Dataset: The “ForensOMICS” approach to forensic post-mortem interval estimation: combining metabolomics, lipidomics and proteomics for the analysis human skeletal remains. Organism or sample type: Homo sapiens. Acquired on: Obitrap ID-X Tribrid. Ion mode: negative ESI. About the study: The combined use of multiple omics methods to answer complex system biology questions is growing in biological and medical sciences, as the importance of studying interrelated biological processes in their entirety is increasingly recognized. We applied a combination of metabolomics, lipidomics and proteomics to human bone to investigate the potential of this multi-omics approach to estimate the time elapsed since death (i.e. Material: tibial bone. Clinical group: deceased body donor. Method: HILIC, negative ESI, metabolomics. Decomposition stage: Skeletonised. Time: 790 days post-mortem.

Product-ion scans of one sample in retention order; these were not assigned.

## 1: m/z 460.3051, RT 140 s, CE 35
peak_list = [
    (80.0540,793),
    (95.8893,813),
    (133.9448,849),
    (201.2305,772),
    (286.8753,999),
    (298.9471,911)
]

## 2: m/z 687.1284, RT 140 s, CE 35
peak_list = [
    (91.0215,174),
    (107.0132,154),
    (207.9103,154),
    (223.0270,495),
    (225.0063,999),
    (299.0242,336),
    (373.0438,300),
    (410.0496,160),
    (447.6842,154),
    (540.9753,150),
    (646.4089,167),
    (675.2096,159)
]

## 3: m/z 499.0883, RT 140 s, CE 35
peak_list = [
    (86.0534,162),
    (90.6364,165),
    (92.8169,166),
    (107.8918,173),
    (148.9809,174),
    (173.4014,950),
    (173.4108,999),
    (177.2400,169),
    (275.3722,175)
]

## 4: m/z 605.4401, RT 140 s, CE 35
peak_list = [
    (85.9729,180),
    (100.9330,990),
    (105.9447,214),
    (112.9849,218),
    (115.9201,450),
    (119.0902,195),
    (142.1406,175),
    (158.9749,526),
    (185.9761,189),
    (233.0995,193),
    (240.2273,175),
    (301.9601,243),
    (311.2211,999),
    (334.0305,165),
    (418.7130,176),
    (605.4387,967)
]

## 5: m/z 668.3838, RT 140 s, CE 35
peak_list = [
    (85.1211,163),
    (132.8678,166),
    (149.1774,175),
    (291.1133,188),
    (294.6916,172),
    (333.8803,173),
    (353.3542,171),
    (434.1653,209),
    (622.3776,999)
]

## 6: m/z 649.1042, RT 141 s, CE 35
peak_list = [
    (148.9654,784),
    (180.9219,794),
    (193.0137,950),
    (260.0014,999),
    (260.8221,966),
    (275.0983,932),
    (468.3470,868),
    (478.8078,904),
    (518.1911,896),
    (549.8251,869)
]

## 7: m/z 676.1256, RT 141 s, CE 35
peak_list = [
    (98.0773,824),
    (192.7719,885),
    (242.2390,828),
    (280.1768,871),
    (306.8575,757),
    (357.9559,999),
    (409.8313,804),
    (421.1518,847),
    (462.8072,999)
]

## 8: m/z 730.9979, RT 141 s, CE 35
peak_list = [
    (100.9335,366),
    (118.8975,294),
    (125.0977,374),
    (134.9877,999),
    (227.2022,371),
    (262.0156,370),
    (292.0807,318),
    (462.2862,918),
    (532.6728,326),
    (552.3370,793),
    (555.8477,304),
    (577.9902,308),
    (594.3807,642),
    (657.8781,381),
    (684.4376,797)
]

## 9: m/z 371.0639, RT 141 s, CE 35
peak_list = [
    (89.0423,227),
    (91.8653,274),
    (95.9759,269),
    (160.8614,257),
    (171.8644,235),
    (223.0272,479),
    (251.2654,270),
    (325.2737,999)
]

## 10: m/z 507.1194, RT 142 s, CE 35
peak_list = [
    (74.0647,120),
    (149.0088,227),
    (151.0771,125),
    (162.9388,136),
    (165.0401,686),
    (166.0394,123),
    (167.0367,284),
    (174.9550,230),
    (202.9239,122),
    (223.0272,999),
    (224.0273,155),
    (225.0242,640),
    (239.0587,363),
    (241.0554,209),
    (282.9935,187),
    (304.9124,330),
    (372.9895,141),
    (449.3131,664)
]

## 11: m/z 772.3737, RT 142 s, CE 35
peak_list = [
    (100.9329,748),
    (115.9200,401),
    (132.8280,189),
    (158.9745,999),
    (186.0412,194),
    (249.2497,215),
    (399.4105,224),
    (417.0202,254),
    (449.0752,240),
    (463.2338,244),
    (560.5710,247),
    (564.3903,263),
    (594.3815,619),
    (599.6536,246),
    (654.1352,224),
    (729.5176,217)
]

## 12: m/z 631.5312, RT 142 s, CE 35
peak_list = [
    (106.8654,193),
    (127.0508,179),
    (132.9880,209),
    (168.0592,196),
    (204.1724,209),
    (299.2575,999),
    (492.8629,202)
]

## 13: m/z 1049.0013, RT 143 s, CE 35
peak_list = [
    (101.9479,359),
    (161.0577,513),
    (239.2186,628),
    (260.2682,608),
    (342.8590,677),
    (446.2104,711),
    (516.1132,633),
    (568.7955,714),
    (582.1756,590),
    (683.7303,612),
    (901.5357,677),
    (1048.9998,999)
]

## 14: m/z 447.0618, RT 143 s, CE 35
peak_list = [
    (94.9427,215),
    (108.8840,205),
    (108.8883,192),
    (146.0567,210),
    (176.8997,362),
    (225.0066,999),
    (227.0039,635),
    (374.0215,218)
]

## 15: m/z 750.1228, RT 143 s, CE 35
peak_list = [
    (125.1453,681),
    (131.9300,689),
    (176.0870,863),
    (205.1057,848),
    (253.0308,980),
    (256.1659,943),
    (267.2072,943),
    (267.7301,950),
    (303.2184,999),
    (331.9168,855),
    (493.3804,997)
]

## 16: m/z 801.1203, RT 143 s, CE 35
peak_list = [
    (97.1249,205),
    (112.9849,999),
    (125.1358,268),
    (237.8203,306),
    (279.8397,348),
    (287.8151,305),
    (325.6666,343),
    (485.2218,370),
    (515.7234,405)
]

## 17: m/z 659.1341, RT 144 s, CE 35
peak_list = [
    (91.0215,411),
    (93.9164,114),
    (125.8650,114),
    (164.8889,111),
    (165.0396,161),
    (223.0272,628),
    (225.0242,165),
    (239.0584,124),
    (297.0454,145),
    (325.2735,144),
    (360.4053,120),
    (375.2377,209),
    (389.7335,136),
    (480.2948,999),
    (481.2981,727),
    (584.5254,136),
    (612.3919,437),
    (613.3958,507)
]

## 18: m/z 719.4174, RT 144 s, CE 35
peak_list = [
    (99.1355,774),
    (158.1103,714),
    (168.8184,701),
    (174.9556,999),
    (179.1216,667),
    (334.9866,690),
    (695.5311,819)
]

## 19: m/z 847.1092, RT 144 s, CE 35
peak_list = [
    (92.1054,165),
    (100.9329,795),
    (114.1446,225),
    (115.9201,387),
    (127.0940,281),
    (130.1114,243),
    (143.1603,278),
    (158.9746,999),
    (166.1432,275),
    (183.0484,311),
    (255.0537,340),
    (365.7077,377),
    (538.6451,352),
    (797.7051,388)
]

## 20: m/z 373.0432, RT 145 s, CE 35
peak_list = [
    (146.9600,420),
    (174.9553,861),
    (183.2226,369),
    (199.1499,352),
    (221.9984,389),
    (357.0119,999)
]

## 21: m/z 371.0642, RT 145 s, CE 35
peak_list = [
    (66.0325,333),
    (68.0727,299),
    (118.0143,335),
    (122.1341,293),
    (199.8450,295),
    (223.0273,993),
    (248.1905,297),
    (249.1689,293),
    (312.1609,290),
    (325.2729,999)
]

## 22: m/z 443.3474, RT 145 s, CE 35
peak_list = [
    (86.9701,373),
    (102.9563,999),
    (123.1385,312),
    (196.1617,369),
    (212.1095,359),
    (260.8816,571),
    (283.9078,368),
    (364.0776,392),
    (375.1516,386)
]

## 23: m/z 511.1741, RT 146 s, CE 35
peak_list = [
    (77.9935,126),
    (80.0429,123),
    (102.9561,165),
    (112.9851,188),
    (169.7972,129),
    (177.2284,123),
    (204.9707,130),
    (238.9298,202),
    (250.7303,128),
    (306.8578,127),
    (333.0716,999),
    (344.7862,113),
    (380.6769,117),
    (465.1682,650)
]

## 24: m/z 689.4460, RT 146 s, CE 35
peak_list = [
    (84.9323,107),
    (113.0599,999),
    (120.1590,121),
    (125.1081,109),
    (170.1429,110),
    (277.1273,633),
    (349.3725,133),
    (403.2927,110),
    (411.0681,122),
    (491.5378,118),
    (553.3356,207),
    (566.4750,114),
    (643.3867,165),
    (680.3476,123)
]

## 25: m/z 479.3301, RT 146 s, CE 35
peak_list = [
    (68.8890,21),
    (78.9585,63),
    (97.0653,73),
    (113.0601,999),
    (260.8726,24),
    (479.3278,486)
]

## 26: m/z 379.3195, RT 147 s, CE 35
peak_list = [
    (101.0953,37),
    (146.9605,289),
    (174.9551,999),
    (242.9425,151),
    (268.0669,42),
    (279.2321,59),
    (287.7961,48),
    (361.3090,101),
    (371.9455,43),
    (379.3199,364)
]

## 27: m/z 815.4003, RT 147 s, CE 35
peak_list = [
    (95.0857,196),
    (98.0646,218),
    (98.9157,222),
    (100.9329,680),
    (108.9464,264),
    (115.9204,345),
    (127.8846,314),
    (131.1299,349),
    (158.9745,999),
    (202.2021,364),
    (202.7767,404),
    (442.0015,462),
    (668.9423,463),
    (708.3514,474),
    (725.5878,429)
]

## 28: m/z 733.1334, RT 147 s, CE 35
peak_list = [
    (88.9426,432),
    (103.0153,507),
    (107.1085,514),
    (119.9015,643),
    (132.1698,649),
    (133.8475,653),
    (135.1447,649),
    (145.1080,872),
    (160.9127,705),
    (177.1698,727),
    (223.0269,999),
    (252.8630,837),
    (379.7528,917),
    (492.6885,808),
    (606.7507,984)
]

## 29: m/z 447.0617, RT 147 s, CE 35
peak_list = [
    (101.8786,251),
    (221.0733,281),
    (225.0064,999),
    (227.0035,677),
    (244.8868,607),
    (285.8145,299),
    (303.1282,310),
    (331.2646,469),
    (384.2393,291),
    (400.7584,298),
    (403.3199,853)
]

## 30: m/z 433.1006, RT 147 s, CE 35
peak_list = [
    (68.0176,102),
    (140.9994,110),
    (165.0398,232),
    (193.1593,109),
    (193.9422,126),
    (264.9834,127),
    (295.9286,119),
    (297.0455,999),
    (353.2525,141),
    (401.0268,112)
]

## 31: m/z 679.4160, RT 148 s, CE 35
peak_list = [
    (95.0415,157),
    (113.0601,390),
    (125.1532,165),
    (187.1014,224),
    (264.2023,160),
    (277.1281,299),
    (315.1223,160),
    (332.2756,168),
    (345.3344,187),
    (404.9871,198),
    (525.1984,157),
    (529.4116,154),
    (679.4165,999)
]

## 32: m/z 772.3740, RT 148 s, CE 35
peak_list = [
    (94.8718,102),
    (100.0269,123),
    (100.9330,396),
    (105.9571,126),
    (115.9200,471),
    (158.9745,790),
    (160.8763,200),
    (228.9736,189),
    (242.1375,221),
    (244.2881,184),
    (285.9334,209),
    (422.0580,212),
    (462.2858,562),
    (594.3808,999),
    (726.4776,656)
]

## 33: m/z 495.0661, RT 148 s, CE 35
peak_list = [
    (71.8894,153),
    (76.0318,144),
    (111.9786,148),
    (225.0066,999),
    (226.0071,283),
    (227.0034,803),
    (290.2191,142),
    (381.3795,148),
    (435.6856,152),
    (437.2814,152),
    (473.2988,135)
]

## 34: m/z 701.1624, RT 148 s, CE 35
peak_list = [
    (91.0219,92),
    (125.0481,49),
    (223.0286,182),
    (239.0595,72),
    (277.1812,232),
    (298.8722,44),
    (299.0264,79),
    (347.2217,123),
    (397.7678,53),
    (437.2540,112),
    (473.5641,49),
    (569.0611,49),
    (655.4241,999)
]

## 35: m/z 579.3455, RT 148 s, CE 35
peak_list = [
    (75.1025,18),
    (94.0023,20),
    (102.9562,30),
    (112.9848,48),
    (127.8893,19),
    (149.0961,75),
    (222.8099,22),
    (255.1376,100),
    (256.1413,28),
    (282.7251,27),
    (311.1997,145),
    (417.2412,82),
    (429.2416,43),
    (550.1303,22),
    (579.3451,999)
]

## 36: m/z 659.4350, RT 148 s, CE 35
peak_list = [
    (85.1088,35),
    (113.0602,999),
    (195.7859,37),
    (198.0499,39),
    (207.1186,43),
    (223.0267,52),
    (247.1174,372),
    (359.1190,40),
    (375.2367,92),
    (376.2397,127),
    (462.2838,41),
    (463.2887,97),
    (479.3701,62),
    (480.2955,319),
    (481.2976,877),
    (514.2526,43),
    (613.3939,808)
]

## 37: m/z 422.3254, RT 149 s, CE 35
peak_list = [
    (89.0239,209),
    (225.9990,241),
    (227.1337,165),
    (244.0090,999),
    (358.2834,190),
    (376.1059,561)
]

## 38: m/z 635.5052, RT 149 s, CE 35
peak_list = [
    (82.9002,143),
    (117.0133,124),
    (133.0133,123),
    (248.0200,127),
    (303.2314,999),
    (548.1839,135)
]

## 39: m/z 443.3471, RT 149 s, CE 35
peak_list = [
    (71.9639,273),
    (82.9856,271),
    (102.9561,999),
    (217.1486,287),
    (246.2782,258),
    (260.8814,398),
    (273.3416,260),
    (291.0355,283),
    (345.1818,279),
    (393.0592,301),
    (421.6592,279)
]

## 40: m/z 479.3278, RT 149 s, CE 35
peak_list = [
    (78.9583,66),
    (113.0600,282),
    (145.0098,26),
    (170.1700,23),
    (242.9707,26),
    (285.1230,32),
    (319.1426,25),
    (357.8239,26),
    (386.8326,25),
    (389.7527,28),
    (479.3275,999)
]

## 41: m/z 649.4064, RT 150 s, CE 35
peak_list = [
    (114.9869,109),
    (156.8338,129),
    (193.8401,127),
    (228.2225,127),
    (306.3439,117),
    (373.3027,137),
    (445.9015,126),
    (464.0123,106),
    (517.1928,128),
    (583.6181,123),
    (649.4070,999)
]

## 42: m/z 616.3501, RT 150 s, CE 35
peak_list = [
    (114.9662,67),
    (158.9756,62),
    (375.2387,92),
    (480.2945,273),
    (481.2976,999),
    (555.3146,104),
    (571.3470,698)
]

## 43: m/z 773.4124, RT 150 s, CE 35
peak_list = [
    (89.8852,66),
    (90.0085,59),
    (100.9329,628),
    (115.9200,467),
    (143.0383,110),
    (158.9745,999),
    (265.2767,122),
    (275.8628,126),
    (403.9264,123),
    (447.8813,128),
    (462.2852,194),
    (514.9836,121),
    (595.3857,263),
    (727.4800,294),
    (736.2612,121)
]

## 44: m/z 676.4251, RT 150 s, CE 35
peak_list = [
    (123.0477,839),
    (125.0146,999),
    (136.9980,786),
    (147.1290,840),
    (160.1832,819),
    (188.8762,689),
    (190.8727,779),
    (203.1386,771),
    (230.0436,737),
    (242.1958,874),
    (349.0454,803)
]

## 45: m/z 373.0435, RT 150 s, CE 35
peak_list = [
    (71.9227,377),
    (134.1291,361),
    (174.9554,999),
    (199.0273,383),
    (225.0058,430),
    (357.0121,995)
]

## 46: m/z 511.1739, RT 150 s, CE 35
peak_list = [
    (75.9593,86),
    (75.9619,97),
    (102.9563,156),
    (112.9853,114),
    (128.1264,70),
    (158.9747,80),
    (175.0863,88),
    (177.0498,83),
    (223.0758,73),
    (225.9988,108),
    (228.0142,117),
    (238.9304,155),
    (289.7672,73),
    (292.8801,82),
    (315.0609,242),
    (333.0720,999),
    (465.1685,570)
]

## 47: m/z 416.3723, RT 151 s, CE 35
peak_list = [
    (84.0085,116),
    (103.9406,37),
    (126.9949,211),
    (143.0495,176),
    (161.8601,39),
    (172.0594,31),
    (181.0279,32),
    (262.0860,999),
    (372.2801,37)
]

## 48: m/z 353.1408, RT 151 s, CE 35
peak_list = [
    (99.9251,166),
    (100.9330,117),
    (103.9074,88),
    (115.9198,130),
    (116.9278,855),
    (353.1407,999)
]

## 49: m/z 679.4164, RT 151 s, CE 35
peak_list = [
    (85.0995,215),
    (113.0600,266),
    (182.8493,249),
    (277.1279,252),
    (287.0494,209),
    (451.4073,229),
    (679.4165,999)
]

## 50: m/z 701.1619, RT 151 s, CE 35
peak_list = [
    (91.0220,404),
    (104.0195,108),
    (165.0404,161),
    (166.1064,100),
    (223.0149,179),
    (223.0286,999),
    (225.0068,137),
    (235.7944,130),
    (239.0594,273),
    (253.2164,141),
    (267.0548,182),
    (298.7747,109),
    (299.0263,279),
    (313.0801,111),
    (357.0137,130),
    (373.0453,141),
    (641.8888,132),
    (655.4225,159)
]

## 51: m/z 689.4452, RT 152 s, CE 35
peak_list = [
    (106.0745,83),
    (113.0600,999),
    (117.9958,82),
    (157.0343,92),
    (163.0600,147),
    (277.1275,716),
    (362.8081,92),
    (385.8284,88),
    (501.4751,98),
    (553.3380,218),
    (611.8324,90),
    (643.3840,224)
]

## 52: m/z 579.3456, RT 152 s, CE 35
peak_list = [
    (93.0346,360),
    (137.8605,388),
    (149.0962,516),
    (255.1381,999),
    (297.7968,385),
    (305.0996,388),
    (311.1999,638),
    (312.2036,510),
    (316.3338,403),
    (332.9133,356),
    (492.5065,371)
]

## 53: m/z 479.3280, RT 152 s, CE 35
peak_list = [
    (72.0329,78),
    (94.9728,81),
    (113.0603,124),
    (125.8467,83),
    (183.8606,77),
    (244.9766,78),
    (424.7684,95),
    (479.3276,999)
]

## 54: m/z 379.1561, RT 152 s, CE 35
peak_list = [
    (88.1185,35),
    (99.9252,52),
    (100.9636,36),
    (101.9996,32),
    (116.9278,190),
    (146.9604,313),
    (150.0200,39),
    (162.0113,34),
    (169.1512,33),
    (172.8110,39),
    (174.9551,999),
    (242.9424,168),
    (322.3418,39),
    (370.9081,37),
    (379.1566,304)
]

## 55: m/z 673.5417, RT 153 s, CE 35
peak_list = [
    (132.0208,305),
    (267.2684,594),
    (269.2830,364),
    (285.8387,304),
    (341.3045,999),
    (525.1716,266),
    (670.1447,302)
]

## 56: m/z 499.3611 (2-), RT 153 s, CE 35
peak_list = [
    (165.4963,124),
    (170.0596,122),
    (173.4027,999),
    (173.4118,418),
    (187.0963,142),
    (200.9815,128),
    (216.3075,120),
    (222.0398,137),
    (243.6150,122),
    (255.2320,337),
    (257.9272,125),
    (290.6313,153),
    (303.4186,143),
    (303.5736,126),
    (456.2863,167),
    (499.3617,348),
    (559.7014,137),
    (649.5677,169)
]

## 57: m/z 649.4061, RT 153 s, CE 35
peak_list = [
    (100.9327,146),
    (198.2255,154),
    (385.0100,164),
    (514.1508,148),
    (649.4067,999)
]

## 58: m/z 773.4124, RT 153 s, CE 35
peak_list = [
    (95.8860,96),
    (98.0270,83),
    (100.9329,645),
    (115.9202,290),
    (131.9227,143),
    (152.9623,143),
    (158.9745,999),
    (177.0511,190),
    (293.3459,194),
    (330.3805,220),
    (354.0091,176),
    (374.1424,181),
    (462.2831,270),
    (463.2858,257),
    (595.3831,420),
    (727.4813,514)
]

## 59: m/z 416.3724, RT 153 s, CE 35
peak_list = [
    (84.0085,114),
    (89.0897,30),
    (115.9196,29),
    (126.9949,203),
    (143.0494,193),
    (193.8542,28),
    (202.9248,30),
    (219.0104,27),
    (261.0790,30),
    (262.0861,999),
    (270.0368,31)
]

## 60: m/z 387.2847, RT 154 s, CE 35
peak_list = [
    (100.0752,235),
    (165.0403,280),
    (212.1118,237),
    (263.1155,249),
    (341.3042,999),
    (341.7583,264)
]
